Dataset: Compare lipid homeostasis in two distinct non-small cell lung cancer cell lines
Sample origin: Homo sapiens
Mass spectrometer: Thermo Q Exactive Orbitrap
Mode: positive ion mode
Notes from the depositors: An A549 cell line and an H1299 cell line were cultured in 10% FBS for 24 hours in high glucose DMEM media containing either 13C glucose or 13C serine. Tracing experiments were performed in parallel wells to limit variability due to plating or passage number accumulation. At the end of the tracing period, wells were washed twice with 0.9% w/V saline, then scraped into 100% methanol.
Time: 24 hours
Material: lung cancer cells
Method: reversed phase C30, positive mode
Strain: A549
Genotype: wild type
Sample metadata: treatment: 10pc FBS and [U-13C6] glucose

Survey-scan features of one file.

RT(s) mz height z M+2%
1364 906.7608 2.3e5 - -
1364 901.7431 2.2e5 - -
1365 752.7498 2.5e5 - -
1365 937.7966 4.1e5 1 56
1365 873.7660 3.7e5 1 -
1365 907.7645 2.6e5 - -
1365 519.4052 2.5e5 - -
1365 965.8244 2.5e5 - -
1365 1008.9628 2.4e5 - -
1366 1001.8276 8.8e5 1 82
1366 998.8165 4.3e5 1 -
1366 881.7949 2.7e5 - -
1366 401.3242 2.3e5 - -
1366 874.7255 2.0e5 - -
1367 911.7806 4.8e5 1 38
1367 1029.8530 3.6e5 1 81
1367 974.8124 2.5e5 - -
1367 606.4682 2.3e5 - -
1368 908.7695 3.9e5 1 -
1369 975.8133 6.5e5 1 -
1369 763.7036 2.2e5 - -
1370 972.8015 2.2e5 - -
1370 889.7774 2.0e5 - -
1371 829.7704 3.8e5 - -
1371 421.3216 1.9e5 - -
1371 833.7847 5.6e5 - -
1371 828.7679 3.5e5 - -
1371 805.7605 3.5e5 1 84
1371 815.7907 2.8e5 - -
1371 804.7577 2.4e5 - -
1371 826.7620 2.4e5 - -
1371 408.2849 2.0e5 - -
1372 877.7943 5.2e5 1 -
1372 841.8136 3.4e5 1 -
1372 798.7384 2.9e5 - -
1372 863.8187 2.5e5 - -
1372 854.7845 2.1e5 - -
1373 835.7917 3.8e5 - -
1373 851.6208 2.1e5 - -
1374 831.7771 5.4e5 1 -
1374 834.7896 3.2e5 - -
1374 803.7534 3.2e5 - -
1374 1027.8448 2.7e5 - -
1374 987.8880 2.4e5 - -
1374 718.6453 2.3e5 - -
1374 845.8270 2.3e5 - -
1374 616.4626 2.1e5 - -
1374 802.7484 2.0e5 - -
1375 768.7075 7.5e5 1 27
1375 849.7683 6.8e5 1 73
1375 796.7392 6.6e5 1 -
1375 859.8030 3.9e5 - -
1375 857.7951 3.6e5 - -
1375 837.8013 3.3e5 1 102
1375 855.7874 3.2e5 - -
1375 827.7645 2.8e5 - -
1375 853.7830 2.7e5 - -
1375 492.4045 2.5e5 - -
1375 908.8138 2.5e5 - -
1375 864.8215 2.2e5 - -
1375 906.8053 2.1e5 - -
1375 865.8252 2.0e5 - -
1376 830.7727 5.2e5 - -
1376 858.7994 3.7e5 - -
1376 799.7400 3.5e5 - -
1376 860.8076 3.5e5 - -
1376 813.7887 3.3e5 - -
1376 856.7920 3.3e5 - -
1376 861.8105 3.1e5 1 -
1376 577.4473 2.8e5 - -
1376 809.7754 2.5e5 - -
1376 817.8020 2.3e5 - -
1376 843.8198 2.0e5 - -
1377 794.7227 9.5e5 1 -
1377 822.7529 8.1e5 - -
1377 823.7525 7.0e5 1 55
1377 821.7433 5.2e5 - -
1377 874.7839 4.4e5 - -
1377 836.7976 2.5e5 - -
1377 786.7440 2.5e5 - -
1377 1057.8785 2.1e5 - -
1377 531.4079 2.1e5 - -
1377 724.7290 2.3e5 - -
1377 867.8303 2.0e5 - -
1377 882.8026 1.9e5 - -
1378 1055.8684 2.3e5 - -
1379 846.7549 6.0e5 1 -
1379 875.7823 5.3e5 - -
1380 820.7396 1.0e6 - -
1380 848.7700 7.4e5 - -
1380 646.6332 4.6e5 - -
1381 883.8097 2.5e5 1 -
1381 772.6924 2.1e5 - -
1382 1003.8412 6.0e5 - -
1382 972.8009 4.8e5 1 -
1382 872.7704 4.7e5 - -
1382 975.8144 4.5e5 - -
1382 1000.8294 3.6e5 - -
1382 959.9491 2.8e5 - -
1382 715.6340 2.0e5 - -
1383 976.8305 1.0e6 1 -
1383 979.9165 7.4e5 1 -
1383 1024.9762 5.8e5 1 -
1383 783.7273 3.6e5 - -
1383 956.7649 3.3e5 - -
1383 695.6437 2.5e5 - -
1383 972.7413 2.2e5 - -
1383 958.7712 2.1e5 - -
1383 791.5613 2.0e5 - -
1383 987.8706 2.5e5 - -
1383 887.8252 2.2e5 - -
1383 1008.8632 2.1e5 - -
1385 957.7664 2.2e5 - -
1386 965.8652 1.2e6 - -
1386 965.8259 3.0e5 - -
1386 800.7233 2.9e5 - -
1387 958.8416 1.1e6 - -
1387 957.8388 9.2e5 - -
1387 809.7421 4.0e5 - -
1387 930.7522 3.9e5 1 70
1387 974.8141 3.9e5 - -
1387 946.7244 3.6e5 - -
1387 378.2485 2.5e5 - -
1387 256.2463 2.2e5 - -
1387 1014.9109 2.1e5 - -
1387 554.3476 2.0e5 - -
1388 943.8640 5.5e5 1 77
1388 949.8808 2.3e5 - -
1388 971.8906 2.2e5 - -
1388 791.7345 2.1e5 - -
1389 915.8367 7.2e5 1 96
1389 947.8723 4.2e5 - -
1389 954.7524 2.0e5 - -
1389 911.8213 1.2e6 1 78
1389 906.8037 9.9e5 - -
1389 905.7997 9.7e5 - -
1389 904.7974 6.9e5 - -
1389 919.8470 6.3e5 1 65
1389 896.7698 5.6e5 1 -
1389 705.5827 2.8e5 - -
1389 421.3216 2.1e5 - -
1389 990.8775 2.0e5 - -
1390 923.8603 2.8e5 - -
1390 885.8159 2.6e5 - -
1390 1029.8537 2.4e5 1 -
1390 962.7360 2.3e5 - -
1390 390.0681 2.0e5 - -
1391 1031.8693 3.0e5 1 103
1391 1008.8645 2.5e5 - -
1391 466.3797 2.0e5 - -
1391 372.3189 1.9e5 - -
1392 863.7838 3.3e5 1 -
1392 1278.1679 2.6e5 1 -
1392 711.6395 2.5e5 - -
1392 878.7942 2.2e5 - -
1392 884.8140 2.0e5 - -
1393 834.7553 4.9e5 - -
1393 837.7694 3.5e5 1 -
1393 1057.9676 2.7e5 - -
1393 439.2305 1.9e5 - -
1394 784.7295 1.9e5 - -
1395 782.7238 6.5e5 - -
1395 810.7541 5.6e5 1 -
1395 370.3871 2.1e5 - -
1395 788.5733 2.0e5 - -
1395 705.6607 1.9e5 - -
1396 808.7386 6.1e5 - -
1396 835.7577 3.3e5 - -
1396 860.7703 2.1e5 - -
1396 542.3384 1.9e5 - -
1397 645.6278 5.9e5 - -
1397 836.7685 4.3e5 - -
1397 548.4267 3.2e5 - -
1397 862.7840 3.2e5 - -
1398 802.7029 1.9e5 - -
1401 450.3577 2.1e5 - -
1402 924.8014 1.1e6 - -
1402 935.8403 9.6e5 - -
1402 942.8656 2.5e5 - -
1402 898.7866 7.7e5 - -
1402 814.7756 2.7e5 - -
1402 873.7731 2.2e5 - -
1402 722.5276 2.0e5 - -
1403 901.7998 1.1e6 1 -
1403 938.8518 6.6e5 - -
1403 646.6331 3.7e5 - -
1404 911.8310 7.1e5 - -
1405 1057.8837 2.3e5 1 77
1406 939.8108 3.9e5 1 -
1406 757.6980 2.5e5 - -
1406 736.7545 2.2e5 - -
1406 882.7499 2.2e5 - -
1407 1007.8685 6.8e5 1 91
1407 857.8325 4.7e5 - -
1407 674.5055 2.3e5 - -
1408 881.8138 1.0e6 1 -
1408 1006.8602 6.4e5 - -
1408 989.8807 5.0e5 1 -
1408 815.7353 2.6e5 - -
1408 943.8318 2.6e5 - -
1408 1009.9665 2.1e5 - -
1408 1000.8758 2.1e5 - -
1408 998.9210 2.0e5 - -
1408 982.8583 1.2e6 - -
1408 856.7979 1.2e6 - -
1408 888.8380 9.8e5 - -
1408 978.8425 7.9e5 - -
1408 892.8531 4.6e5 - -
1408 941.8210 3.6e5 - -
1408 1015.9182 3.2e5 - -
1408 674.5913 2.1e5 - -
1408 773.7309 2.0e5 - -
1409 950.8172 1.3e6 1 -
1409 873.8597 7.9e5 - -
1409 959.8490 7.8e5 1 -
1409 993.8977 4.3e5 - -
1409 971.8932 2.6e5 - -
1409 635.4887 2.3e5 - -
1410 965.8688 1.1e6 - -
1410 961.8547 9.7e5 1 107
1410 1005.8567 9.4e5 - -
1410 899.8776 3.6e5 - -
1410 988.8792 3.5e5 - -
1410 800.7235 2.1e5 - -
1410 422.2536 2.1e5 - -
1411 900.8019 1.2e6 - -
1411 869.8443 1.0e6 1 94
1411 417.3766 2.6e5 - -
1411 901.8849 2.5e5 - -
1411 492.4047 2.5e5 - -
1411 723.7079 2.2e5 - -
1412 841.8196 1.3e6 1 84
1412 845.8330 1.1e6 1 77
1412 883.8192 9.9e5 - -
1412 867.8384 9.6e5 - -
1412 849.8449 5.2e5 1 72
1412 874.8612 4.0e5 - -
1412 994.9012 2.6e5 - -
1413 902.8144 1.1e6 - -
1413 935.8390 1.1e6 1 109
1413 941.8618 9.7e5 1 -
1413 884.8227 9.7e5 - -
1413 868.8416 8.8e5 - -
1413 934.8355 7.6e5 - -
1413 830.7792 7.4e5 - -
1413 893.8585 6.2e5 1 76
1413 853.8621 3.1e5 - -
1413 855.8686 2.3e5 - -
1413 741.5786 2.1e5 - -
1414 824.7669 1.2e6 - -
1414 815.8053 5.6e5 1 95
1414 875.8659 5.6e5 1 54
1414 809.7824 5.5e5 1 78
1414 807.7754 4.8e5 - -
1414 799.7469 4.7e5 - -
1414 813.7961 4.7e5 1 -
1414 808.7793 4.4e5 - -
1414 812.7928 3.9e5 - -
1414 897.8696 3.8e5 1 -
1414 806.7724 3.3e5 - -
1414 679.5755 2.8e5 - -
1414 825.8364 2.8e5 - -
1414 900.8810 2.2e5 - -
1414 1040.9698 2.1e5 - -
1414 293.1745 1.9e5 - -
1414 819.8167 5.2e5 1 92
1414 829.7772 5.0e5 - -
1414 916.8596 3.0e5 - -
1414 356.2277 2.2e5 - -
1414 878.8774 2.0e5 - -
1415 823.8298 3.4e5 - -
1415 726.6860 3.2e5 - -
1415 918.8669 2.2e5 - -
1415 854.8649 2.0e5 - -
1416 789.6126 2.4e5 - -
1417 467.2624 2.2e5 - -
1420 439.2307 2.2e5 - -
1420 370.3509 1.9e5 - -
1420 1061.9075 1.9e5 - -
1420 976.8331 5.0e5 - -
1420 1033.8837 2.8e5 - -
1420 941.8251 2.2e5 - -
1420 715.6340 2.1e5 - -
1420 949.9180 1.9e5 - -
1421 694.4967 2.2e5 - -
1421 1035.8906 2.2e5 - -
1421 966.9175 1.9e5 - -
1422 606.4682 2.2e5 - -
1424 622.6326 2.7e5 - -
1424 452.2431 2.0e5 - -
1425 519.4053 2.3e5 - -
1426 961.8568 1.3e6 - -
1426 991.8933 5.9e5 1 89
1426 989.8858 5.3e5 1 -
1426 988.8830 5.0e5 - -
1426 888.8009 3.5e5 1 -
1426 1532.3910 3.2e5 1 66
1426 814.7755 3.1e5 - -
1426 962.7355 2.1e5 - -
1426 974.7579 1.9e5 - -
1426 963.8626 1.2e6 1 -
1426 891.8104 7.0e5 1 -
1426 958.7828 3.0e5 - -
1426 788.7234 2.3e5 - -
1426 1040.9693 2.1e5 - -
1426 791.7351 2.0e5 - -
1426 743.7206 1.9e5 - -
1427 862.7854 7.6e5 1 -
1427 978.8452 6.5e5 - -
1427 873.8232 4.9e5 1 77
1427 890.8135 3.7e5 - -
1427 871.8171 3.4e5 - -
1427 1008.9622 2.5e5 - -
1428 959.8553 1.3e6 1 -
1428 926.8161 1.2e6 - -
1428 962.8589 1.1e6 - -
1428 865.7962 9.6e5 1 43
1428 500.3791 3.2e5 - -
1428 903.8571 2.4e5 - -
1428 772.6926 2.2e5 - -
1428 879.8475 2.2e5 - -
1428 960.7948 2.1e5 - -
1428 695.6944 1.9e5 - -
1429 893.8219 6.4e5 1 -
1429 951.8882 4.2e5 1 -
1429 847.8077 2.7e5 - -
1429 548.4269 2.6e5 2 -
1429 773.7301 2.6e5 - -
1429 577.9493 2.1e5 - -
1429 408.2856 2.0e5 - -
1430 913.8455 7.1e5 - -
1430 924.8015 6.8e5 1 -
1430 945.8778 6.7e5 1 -
1430 837.7740 4.5e5 - -
1430 949.8858 4.0e5 - -
1430 849.8148 3.0e5 - -
1430 901.8490 2.7e5 - -
1430 974.9078 2.7e5 1 -
1430 872.8210 2.6e5 - -
1430 609.5930 1.9e5 - -
1431 846.8040 2.4e5 - -
1431 843.7945 2.0e5 - -
1432 915.8553 5.0e5 - -
1432 876.8364 3.0e5 - -
1432 918.8665 2.8e5 - -
1432 848.8102 1.9e5 - -
1432 836.7703 6.4e5 - -
1432 839.7837 5.4e5 1 43
1432 912.8437 5.2e5 - -
1432 864.7982 4.7e5 - -
1432 877.8400 2.9e5 - -
1432 760.7206 2.6e5 - -
1432 845.8001 2.6e5 - -
1432 851.8219 2.4e5 - -
1432 786.7443 2.2e5 - -
1433 390.0681 2.0e5 - -
1434 810.7544 8.0e5 1 24
1434 838.7840 5.9e5 - -
1436 450.3577 2.1e5 - -
1436 773.6918 2.1e5 - -
1436 402.3570 2.0e5 - -
1437 732.5476 2.3e5 - -
1437 962.7365 1.9e5 - -
1438 1011.8949 7.2e5 - -
1438 1009.8828 7.1e5 1 -
1438 466.2588 6.8e5 - -
1438 1004.8635 2.5e5 - -
1438 542.3384 2.0e5 - -
1438 1037.9097 3.2e5 - -
1438 943.8411 2.6e5 - -
1438 715.5990 2.5e5 - -
1438 1008.9641 2.3e5 1 -
1438 679.6688 2.2e5 - -
1438 461.1933 2.1e5 - -
1438 743.7212 1.9e5 - -
1439 996.9135 4.1e5 1 -
1439 917.8284 2.6e5 1 -
1439 400.2539 2.1e5 - -
1439 1013.9018 2.0e5 - -
1440 994.9067 3.0e5 - -
1440 1035.8996 2.7e5 1 -
1440 1016.9199 2.6e5 1 54
1440 695.6436 2.3e5 - -
1440 791.7350 2.2e5 - -
1441 926.8173 1.1e6 1 -
1441 949.8654 2.1e5 - -
1441 384.2745 2.1e5 - -
1443 929.8286 1.2e6 - -
1443 799.7391 2.5e5 - -
1443 408.3107 2.1e5 - -
1444 910.7802 4.5e5 - -
1444 947.8658 2.3e5 - -
1444 926.7582 2.2e5 1 -
1444 946.8575 2.1e5 - -
1444 715.5998 1.9e5 - -
1444 999.9250 1.9e5 - -
1444 900.8028 5.9e5 1 -
1444 919.8397 4.3e5 1 -
1444 606.5461 3.2e5 - -
1444 401.3525 3.2e5 - -
